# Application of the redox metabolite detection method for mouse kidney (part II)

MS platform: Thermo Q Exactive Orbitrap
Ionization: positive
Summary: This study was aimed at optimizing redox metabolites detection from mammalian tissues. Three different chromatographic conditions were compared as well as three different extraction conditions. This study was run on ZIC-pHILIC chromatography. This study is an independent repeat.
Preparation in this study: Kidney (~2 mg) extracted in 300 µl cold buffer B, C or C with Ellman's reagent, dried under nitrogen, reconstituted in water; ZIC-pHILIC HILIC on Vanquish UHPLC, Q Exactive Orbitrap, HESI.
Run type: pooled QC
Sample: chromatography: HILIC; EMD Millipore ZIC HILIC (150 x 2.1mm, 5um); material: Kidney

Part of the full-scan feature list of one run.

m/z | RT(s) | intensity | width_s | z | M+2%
601.335 | 120 | 1.3e6 | 16 | 1 | -
78.174 | 120 | 1.2e6 | 33 | - | -
650.438 | 120 | 1.0e6 | 16 | - | -
454.389 | 121 | 3.1e6 | 13 | 1 | -
811.666 | 121 | 1.6e6 | 45 | 1 | -
568.340 | 123 | 1.1e7 | 15 | 1 | -
526.293 | 123 | 5.5e6 | 15 | 1 | -
482.324 | 123 | 3.2e6 | 17 | - | -
502.293 | 123 | 2.8e6 | 10 | 1 | -
452.373 | 123 | 2.8e6 | 15 | 1 | -
552.403 | 123 | 1.6e6 | 17 | 1 | -
480.309 | 123 | 1.5e6 | 17 | 1 | -
720.589 | 123 | 1.4e6 | 22 | 1 | -
583.324 | 123 | 1.3e6 | 13 | 1 | -
538.387 | 123 | 1.2e6 | 16 | 1 | -
621.304 | 123 | 1.1e6 | 10 | - | -
524.371 | 124 | 8.6e7 | 16 | 1 | 4
522.356 | 124 | 2.3e7 | 15 | 1 | -
426.358 | 124 | 1.6e7 | 15 | 1 | -
544.340 | 124 | 1.1e7 | 15 | 1 | -
424.342 | 124 | 1.0e7 | 15 | 1 | -
428.374 | 124 | 8.9e6 | 16 | 1 | -
448.342 | 124 | 7.6e6 | 12 | - | -
546.355 | 124 | 3.0e6 | 17 | 1 | -
191.164 | 124 | 2.9e6 | 9 | - | -
331.205 | 124 | 1.2e6 | 10 | - | -
508.376 | 124 | 1.1e6 | 17 | - | -
228.196 | 124 | 1.1e6 | 26 | - | -
520.340 | 126 | 3.3e7 | 15 | 1 | -
400.342 | 126 | 2.9e7 | 15 | 1 | 3
125.015 | 126 | 6.2e6 | 4 | - | -
510.356 | 126 | 2.6e6 | 17 | 1 | -
450.356 | 126 | 1.7e6 | 16 | - | -
542.323 | 126 | 1.3e6 | 15 | - | -
219.122 | 126 | 1.1e6 | 9 | - | -
519.326 | 127 | 1.3e6 | 20 | - | -
236.149 | 127 | 1.2e6 | 10 | - | -
113.060 | 127 | 1.2e6 | 19 | - | -
184.073 | 127 | 1.1e6 | 28 | - | -
252.078 | 127 | 1.1e6 | 10 | - | -
398.326 | 128 | 4.5e6 | 16 | 1 | -
238.001 | 130 | 2.2e6 | 15 | - | -
494.324 | 130 | 2.0e6 | 16 | 1 | -
238.119 | 130 | 1.9e6 | 16 | - | -
235.090 | 130 | 1.7e6 | 15 | - | -
396.311 | 130 | 1.6e6 | 15 | - | -
115.054 | 130 | 1.1e6 | 12 | - | -
496.340 | 131 | 1.6e8 | 17 | 1 | 4
482.360 | 131 | 7.7e6 | 18 | 1 | -
239.097 | 131 | 7.1e6 | 15 | - | -
372.311 | 131 | 4.8e6 | 15 | 1 | -
518.322 | 131 | 4.1e6 | 18 | - | -
220.088 | 131 | 3.5e6 | 12 | - | -
454.293 | 131 | 2.8e6 | 16 | 1 | -
613.351 | 131 | 1.0e6 | 10 | - | -
238.099 | 133 | 1.7e9 | 15 | 1 | 32
125.015 | 133 | 2.0e7 | 12 | - | -
127.012 | 133 | 5.7e6 | 16 | - | -
370.295 | 133 | 2.1e6 | 12 | - | -
241.094 | 133 | 1.8e6 | 12 | - | -
813.684 | 133 | 1.7e6 | 60 | 1 | -
239.090 | 133 | 1.4e6 | 16 | - | -
222.086 | 133 | 1.3e6 | 15 | - | -
179.062 | 134 | 6.7e6 | 18 | 1 | 34
163.031 | 134 | 1.0e6 | 19 | - | -
300.289 | 136 | 1.2e6 | 16 | - | -
416.337 | 136 | 1.0e6 | 16 | - | -
207.057 | 137 | 2.1e7 | 16 | 1 | 32
126.018 | 137 | 1.5e6 | 15 | - | -
238.126 | 137 | 1.1e6 | 10 | - | -
224.083 | 139 | 2.2e8 | 12 | 1 | 32
343.295 | 139 | 3.2e6 | 13 | - | -
400.116 | 139 | 1.7e6 | 7 | - | -
344.279 | 139 | 1.6e6 | 13 | - | -
254.094 | 143 | 2.7e7 | 19 | 1 | 35
135.101 | 143 | 5.9e6 | 9 | 1 | -
253.100 | 143 | 4.3e6 | 9 | - | -
218.138 | 143 | 9.8e5 | 6 | - | -
152.128 | 143 | 9.4e5 | 12 | - | -
188.074 | 145 | 6.3e6 | 7 | 1 | -
230.138 | 145 | 2.4e6 | 6 | - | -
251.085 | 145 | 1.7e6 | 10 | - | -
316.248 | 145 | 1.7e6 | 10 | 1 | -
218.066 | 145 | 1.5e6 | 7 | - | -
125.015 | 146 | 8.9e6 | 10 | - | -
174.112 | 146 | 1.9e6 | 6 | - | -
223.052 | 146 | 1.9e6 | 13 | 1 | 29
400.152 | 146 | 1.5e6 | 7 | 1 | 35
226.143 | 146 | 1.5e6 | 6 | - | -
416.110 | 148 | 2.6e7 | 6 | 1 | 29
239.066 | 148 | 1.3e7 | 6 | 1 | -
430.126 | 148 | 6.5e6 | 6 | 1 | 34
192.159 | 148 | 2.7e6 | 7 | - | -
461.168 | 148 | 2.5e6 | 6 | - | -
619.164 | 148 | 2.2e6 | 16 | 1 | 12
239.148 | 148 | 1.8e6 | 7 | - | -
172.097 | 148 | 1.7e6 | 7 | - | -
256.175 | 148 | 1.4e6 | 4 | - | -
216.123 | 148 | 1.4e6 | 6 | - | -
206.081 | 148 | 1.3e6 | 4 | - | -
438.092 | 148 | 1.3e6 | 6 | - | -
231.170 | 148 | 1.2e6 | 7 | - | -
131.049 | 148 | 1.2e6 | 6 | - | -
314.232 | 148 | 1.1e6 | 7 | - | -
203.055 | 148 | 1.0e6 | 7 | - | -
74.096 | 149 | 1.7e7 | 7 | - | -
288.217 | 149 | 3.8e6 | 6 | 1 | -
287.232 | 149 | 1.6e6 | 7 | - | -
240.078 | 153 | 4.4e7 | 18 | 1 | 32
226.099 | 153 | 1.1e6 | 15 | - | -
295.120 | 153 | 9.8e5 | 18 | - | -
237.105 | 155 | 8.9e6 | 19 | - | -
195.123 | 155 | 8.9e6 | 15 | 1 | -
221.102 | 155 | 2.5e6 | 19 | - | -
212.149 | 155 | 9.4e5 | 13 | - | -
725.557 | 156 | 9.4e5 | 54 | - | -
221.111 | 158 | 3.5e8 | 18 | 1 | 5
222.109 | 158 | 2.4e6 | 16 | - | -
167.081 | 162 | 1.8e6 | 13 | 1 | -
194.081 | 162 | 1.4e6 | 19 | 1 | -
74.096 | 168 | 1.6e7 | 6 | - | -
238.063 | 168 | 3.4e6 | 22 | - | -
240.060 | 168 | 1.2e6 | 19 | 1 | -
74.096 | 173 | 1.7e7 | 48 | - | -
151.096 | 173 | 9.9e6 | 12 | 1 | -
170.045 | 173 | 6.0e6 | 16 | 1 | -
188.055 | 173 | 4.9e6 | 19 | - | -
168.123 | 173 | 4.7e6 | 12 | 1 | -
251.123 | 174 | 5.7e6 | 18 | 1 | -
260.185 | 175 | 3.9e6 | 19 | 1 | -
430.126 | 177 | 2.8e6 | 34 | 1 | 32
180.065 | 177 | 1.1e6 | 18 | - | -
400.116 | 177 | 1.1e6 | 24 | 1 | 32
316.212 | 178 | 3.3e6 | 22 | 1 | -
206.066 | 180 | 1.4e6 | 15 | - | -
144.982 | 186 | 2.6e6 | 41 | - | -
146.980 | 186 | 1.3e6 | 41 | - | -
516.426 | 187 | 1.9e6 | 184 | - | -
102.055 | 187 | 9.7e5 | 10 | - | -
155.081 | 187 | 9.4e5 | 18 | - | -
123.050 | 189 | 1.2e6 | 13 | - | -
123.055 | 193 | 2.5e8 | 13 | 1 | -
124.052 | 193 | 1.8e6 | 13 | - | -
205.064 | 193 | 1.2e6 | 16 | - | -
544.458 | 195 | 1.4e6 | 79 | - | -
148.043 | 196 | 1.0e7 | 18 | 1 | 6
153.066 | 198 | 5.3e6 | 19 | 1 | -
250.093 | 202 | 1.4e7 | 16 | 1 | -
246.170 | 202 | 5.5e6 | 19 | 1 | -
427.117 | 205 | 2.0e6 | 20 | 1 | -
226.144 | 205 | 1.3e6 | 28 | - | -
474.010 | 208 | 5.4e6 | 13 | 1 | 13
445.978 | 212 | 2.8e7 | 22 | 1 | 13
450.933 | 212 | 4.3e6 | 15 | 1 | 10
846.906 | 212 | 1.1e6 | 10 | 1 | 29
466.908 | 212 | 1.0e6 | 12 | 1 | 20
416.111 | 215 | 2.5e6 | 34 | 1 | 32
413.138 | 218 | 1.0e6 | 28 | 1 | -
185.092 | 219 | 1.0e7 | 17 | 1 | -
420.956 | 222 | 1.5e6 | 39 | - | -
418.961 | 227 | 1.7e7 | 41 | 1 | -
113.071 | 227 | 1.5e6 | 16 | 1 | -
413.983 | 227 | 1.1e6 | 22 | - | -
232.154 | 232 | 2.5e7 | 22 | 1 | 1
257.076 | 234 | 5.7e6 | 22 | 1 | -
817.934 | 234 | 9.4e5 | 39 | - | -
814.934 | 235 | 1.3e7 | 42 | 1 | -
150.112 | 235 | 1.2e6 | 19 | 1 | -
414.006 | 238 | 2.5e8 | 25 | 1 | 8
809.979 | 238 | 8.0e6 | 22 | 1 | 26
442.037 | 238 | 5.0e6 | 25 | 1 | 9
378.969 | 238 | 9.8e5 | 26 | - | -
816.932 | 243 | 3.0e6 | 42 | - | -
434.935 | 248 | 2.7e6 | 43 | - | -
172.097 | 248 | 2.0e6 | 23 | 1 | -
190.107 | 248 | 1.4e6 | 35 | - | -
191.048 | 250 | 1.4e7 | 17 | 1 | 5
189.123 | 250 | 1.3e6 | 25 | 1 | -
488.395 | 250 | 1.2e6 | 170 | 1 | 7
268.104 | 251 | 1.1e8 | 19 | 1 | 1
134.027 | 251 | 6.5e6 | 17 | 1 | 7
212.095 | 251 | 2.3e6 | 176 | 1 | 6
217.118 | 251 | 1.7e6 | 22 | 1 | -
269.101 | 251 | 1.4e6 | 19 | - | -
180.087 | 253 | 3.3e6 | 29 | - | -
275.015 | 253 | 2.8e6 | 20 | 1 | 11
836.916 | 253 | 1.2e6 | 19 | - | -
220.118 | 260 | 2.7e7 | 22 | 1 | -
136.062 | 260 | 1.4e7 | 7 | - | -
257.113 | 260 | 3.3e6 | 19 | 1 | -
242.100 | 261 | 9.4e5 | 19 | 1 | -
139.050 | 266 | 1.6e6 | 19 | 1 | -
136.062 | 272 | 2.7e7 | 12 | 1 | -
176.092 | 272 | 1.7e6 | 25 | 1 | -
289.055 | 272 | 1.3e6 | 23 | 1 | -
334.113 | 273 | 1.0e6 | 20 | 1 | -
217.082 | 279 | 9.5e5 | 19 | - | -
416.111 | 280 | 1.8e6 | 28 | - | -
166.086 | 283 | 2.0e7 | 9 | - | -
158.118 | 283 | 5.8e6 | 6 | - | -
114.066 | 285 | 1.9e7 | 19 | 1 | -
218.139 | 285 | 1.7e7 | 22 | 1 | 1
141.066 | 288 | 2.0e6 | 28 | 1 | -
166.086 | 292 | 3.6e7 | 9 | 1 | -
158.118 | 292 | 1.5e7 | 9 | - | -
120.081 | 295 | 9.9e6 | 21 | 1 | -
176.113 | 295 | 4.6e6 | 19 | - | -
413.138 | 295 | 2.2e6 | 23 | 1 | 4
113.035 | 295 | 1.6e6 | 21 | 1 | -
158.118 | 297 | 1.8e7 | 9 | 1 | -
129.105 | 297 | 1.1e6 | 19 | - | -
137.046 | 301 | 1.2e8 | 6 | - | -
229.154 | 301 | 1.0e6 | 22 | - | -
302.124 | 302 | 2.3e6 | 13 | 1 | -
427.074 | 304 | 4.0e6 | 25 | 1 | 9
148.060 | 304 | 2.7e6 | 47 | - | -
144.982 | 304 | 1.5e6 | 19 | - | -
138.043 | 305 | 2.6e6 | 9 | - | -
137.046 | 310 | 2.4e8 | 15 | 1 | -
182.104 | 310 | 1.5e7 | 19 | 1 | -
138.043 | 310 | 3.5e6 | 13 | 1 | -
273.084 | 314 | 2.4e6 | 18 | 1 | -
137.040 | 314 | 1.7e6 | 16 | - | -
137.050 | 314 | 1.4e6 | 18 | 1 | 37
159.028 | 316 | 2.0e7 | 16 | - | -
295.066 | 317 | 1.6e7 | 21 | 1 | 1
175.002 | 322 | 4.5e6 | 25 | 1 | -
159.028 | 325 | 2.3e7 | 15 | 1 | -
268.140 | 326 | 1.9e6 | 15 | 1 | -
401.251 | 326 | 1.3e6 | 22 | 1 | -
121.072 | 330 | 5.1e6 | 19 | 1 | -
262.165 | 332 | 9.5e6 | 22 | 1 | 1
144.102 | 333 | 4.5e7 | 19 | 1 | -
86.096 | 333 | 3.4e6 | 12 | 1 | -
132.102 | 335 | 2.2e7 | 21 | 1 | -
130.050 | 335 | 3.2e6 | 6 | - | -
217.068 | 336 | 2.5e6 | 16 | 1 | -
212.113 | 336 | 9.9e5 | 19 | - | -
226.026 | 336 | 9.9e5 | 27 | - | -
162.076 | 338 | 8.0e7 | 7 | - | -
86.096 | 338 | 3.2e6 | 9 | 1 | -
76.076 | 338 | 1.3e6 | 9 | 1 | -
184.058 | 342 | 2.3e6 | 22 | 1 | -
271.140 | 342 | 1.5e6 | 30 | - | -
427.109 | 342 | 1.2e6 | 19 | 1 | -
116.071 | 344 | 5.2e6 | 9 | - | -
76.076 | 347 | 2.1e6 | 13 | - | -
74.096 | 348 | 5.6e6 | 9 | - | -
130.050 | 350 | 1.4e7 | 13 | 1 | -
116.071 | 350 | 7.2e6 | 6 | - | -
204.123 | 351 | 2.6e8 | 21 | 1 | 1
162.076 | 351 | 2.1e8 | 19 | 1 | 1
291.070 | 351 | 2.5e7 | 32 | - | -
307.044 | 351 | 9.7e6 | 34 | - | -
145.049 | 351 | 5.2e6 | 21 | 1 | -
84.044 | 351 | 2.2e6 | 19 | - | -
407.185 | 351 | 1.6e6 | 18 | - | -
430.157 | 353 | 1.1e7 | 16 | 1 | -
193.155 | 353 | 2.4e6 | 13 | 1 | -
116.071 | 354 | 6.2e6 | 9 | 1 | -
198.087 | 354 | 1.7e6 | 10 | 1 | -
204.113 | 354 | 1.6e6 | 21 | - | -
162.069 | 354 | 1.2e6 | 22 | - | -
118.081 | 357 | 4.8e6 | 9 | - | -
118.080 | 357 | 2.6e6 | 7 | - | -
559.151 | 359 | 1.2e7 | 22 | 1 | 5
537.169 | 359 | 2.8e6 | 13 | 1 | -
321.202 | 359 | 2.0e6 | 15 | 1 | -
137.046 | 360 | 1.0e8 | 22 | 1 | -
269.088 | 360 | 6.5e7 | 21 | 1 | 1
314.146 | 360 | 7.1e6 | 24 | - | -
74.096 | 360 | 5.7e6 | 21 | - | -
292.073 | 360 | 2.9e6 | 31 | 1 | -
575.125 | 360 | 2.7e6 | 19 | 1 | -
118.122 | 360 | 1.7e6 | 9 | - | -
138.043 | 360 | 1.5e6 | 22 | - | -
308.047 | 360 | 1.2e6 | 32 | - | -
118.099 | 360 | 1.1e6 | 12 | - | -
118.092 | 361 | 3.9e6 | 18 | - | -
118.077 | 361 | 1.1e6 | 18 | - | -
118.086 | 364 | 1.3e9 | 19 | 1 | -
119.090 | 364 | 6.9e7 | 21 | 1 | -
235.165 | 364 | 2.9e7 | 15 | 1 | 1
257.147 | 364 | 3.5e6 | 13 | - | -
139.119 | 364 | 2.0e6 | 16 | - | -
118.094 | 367 | 1.2e6 | 16 | - | -
118.090 | 369 | 6.8e6 | 21 | 1 | 84
176.139 | 369 | 1.6e6 | 25 | - | -
156.072 | 370 | 2.8e6 | 16 | - | -
118.053 | 370 | 2.1e6 | 10 | - | -
150.058 | 372 | 1.8e7 | 19 | - | -
133.032 | 372 | 2.5e6 | 18 | - | -
118.083 | 373 | 4.1e6 | 12 | - | -
188.071 | 373 | 3.7e6 | 19 | 1 | -
211.069 | 373 | 1.1e6 | 15 | - | -
74.096 | 375 | 5.8e6 | 92 | - | -
189.087 | 375 | 5.1e6 | 15 | 1 | -
248.149 | 376 | 2.3e7 | 21 | 1 | 1
205.097 | 376 | 8.3e6 | 21 | 1 | -
162.076 | 376 | 6.4e6 | 16 | - | -
481.059 | 376 | 1.6e6 | 15 | 1 | 9
138.055 | 378 | 1.7e7 | 6 | - | -
130.159 | 378 | 5.0e6 | 102 | - | -
393.169 | 379 | 1.7e6 | 16 | 1 | -
139.050 | 382 | 1.5e6 | 16 | 1 | -
339.059 | 384 | 1.1e6 | 18 | 1 | -
138.055 | 388 | 3.3e7 | 13 | 1 | -
157.061 | 391 | 3.6e6 | 10 | 1 | -
209.019 | 391 | 1.2e6 | 16 | - | -
187.037 | 392 | 4.9e6 | 16 | 1 | -
244.079 | 392 | 2.5e6 | 28 | 1 | -
113.000 | 392 | 2.2e6 | 18 | - | -
244.093 | 392 | 1.2e6 | 19 | 1 | -
204.087 | 394 | 2.9e6 | 27 | 1 | -
222.097 | 394 | 1.4e6 | 25 | 1 | -
226.026 | 401 | 1.1e6 | 53 | 1 | -
261.144 | 403 | 1.8e6 | 21 | - | -
194.048 | 407 | 1.4e6 | 31 | 1 | -
170.092 | 410 | 3.4e7 | 6 | - | -
155.010 | 410 | 2.7e6 | 7 | - | -
148.097 | 412 | 9.5e5 | 21 | - | -
104.071 | 415 | 4.1e6 | 21 | 1 | -
127.050 | 415 | 1.1e6 | 19 | 1 | -
257.074 | 415 | 9.7e5 | 21 | 1 | -
155.010 | 418 | 3.6e6 | 9 | 1 | -
170.092 | 421 | 9.4e7 | 19 | 1 | -
124.087 | 421 | 3.9e6 | 21 | 1 | -
171.090 | 421 | 9.8e5 | 21 | - | -
304.175 | 424 | 5.4e6 | 16 | 1 | 2
177.087 | 424 | 9.6e5 | 16 | 1 | -
118.086 | 425 | 2.4e7 | 21 | - | -
130.086 | 425 | 3.7e6 | 19 | 1 | -
120.065 | 425 | 2.6e6 | 24 | 1 | -
72.081 | 425 | 1.9e6 | 19 | 1 | -
124.100 | 425 | 1.2e6 | 18 | - | -
166.072 | 425 | 9.7e5 | 33 | - | -
116.071 | 427 | 1.6e6 | 4 | - | -
306.081 | 430 | 1.1e6 | 22 | 1 | -
471.014 | 431 | 2.0e6 | 25 | 1 | -
449.032 | 433 | 1.3e7 | 22 | 1 | 8
244.094 | 433 | 5.6e6 | 15 | 1 | -
786.165 | 433 | 4.4e6 | 18 | 1 | 8
284.099 | 433 | 4.3e6 | 21 | 1 | -
152.057 | 434 | 1.5e6 | 43 | 1 | -
192.123 | 440 | 9.6e5 | 18 | 1 | -
394.164 | 442 | 2.4e6 | 15 | 1 | 4
225.072 | 442 | 1.0e6 | 27 | 1 | -
885.135 | 442 | 9.9e5 | 15 | 1 | 15
116.071 | 444 | 6.8e7 | 19 | 1 | -
122.084 | 444 | 8.4e6 | 18 | - | -
117.074 | 444 | 4.1e6 | 19 | 1 | -
70.065 | 444 | 1.4e6 | 18 | 1 | -
115.050 | 446 | 1.3e6 | 19 | - | -
556.082 | 447 | 3.0e6 | 16 | 1 | 8
133.061 | 447 | 1.9e6 | 19 | - | -
160.097 | 449 | 2.5e6 | 18 | 1 | -
182.081 | 452 | 1.4e7 | 19 | 1 | -
189.123 | 452 | 3.4e6 | 16 | 1 | -
165.055 | 452 | 2.0e6 | 19 | 1 | -
136.076 | 452 | 1.4e6 | 19 | 1 | -
198.089 | 452 | 1.3e6 | 18 | - | -
192.108 | 453 | 2.0e6 | 21 | - | -
275.160 | 456 | 1.2e6 | 16 | 1 | -
143.081 | 462 | 7.6e6 | 16 | 1 | -
146.081 | 462 | 3.1e6 | 16 | 1 | -
255.134 | 462 | 1.1e6 | 18 | 1 | -
161.092 | 464 | 3.5e6 | 10 | - | -
279.101 | 464 | 1.1e6 | 16 | 1 | -
376.027 | 465 | 8.3e6 | 34 | 1 | 9
229.154 | 465 | 9.8e5 | 18 | - | -
398.009 | 467 | 2.1e6 | 38 | 1 | -
304.139 | 470 | 5.2e6 | 15 | 1 | -
371.113 | 471 | 7.6e6 | 18 | 1 | 4
290.159 | 471 | 5.8e6 | 16 | 1 | -
162.118 | 471 | 4.5e6 | 18 | - | -
147.022 | 471 | 1.2e6 | 31 | - | -
163.110 | 474 | 3.4e6 | 18 | - | -
162.167 | 474 | 1.8e6 | 15 | - | -
162.101 | 474 | 1.2e6 | 19 | - | -
162.112 | 477 | 9.7e8 | 18 | 1 | 1
198.089 | 478 | 1.0e6 | 16 | - | -
259.129 | 478 | 9.6e5 | 15 | - | -
160.133 | 480 | 1.1e8 | 13 | 1 | 1
146.118 | 480 | 2.0e7 | 16 | 1 | -
162.107 | 480 | 6.8e6 | 19 | - | -
144.102 | 481 | 1.1e6 | 18 | - | -
319.005 | 483 | 5.7e7 | 18 | 1 | 9
385.129 | 483 | 2.3e7 | 16 | 1 | 3
175.108 | 483 | 1.8e7 | 16 | 1 | -
129.066 | 483 | 2.4e6 | 10 | - | -
340.987 | 483 | 2.4e6 | 16 | 1 | 11
247.129 | 483 | 2.3e6 | 15 | 1 | -
166.053 | 483 | 2.2e6 | 16 | - | -
356.961 | 483 | 1.4e6 | 15 | 1 | 14
300.994 | 483 | 1.3e6 | 18 | 1 | -
637.004 | 484 | 2.6e6 | 13 | 1 | 19
247.057 | 487 | 3.0e6 | 16 | 1 | -
129.066 | 487 | 2.5e6 | 9 | 1 | -
261.144 | 487 | 1.9e6 | 15 | - | -
343.161 | 487 | 1.4e6 | 16 | - | -
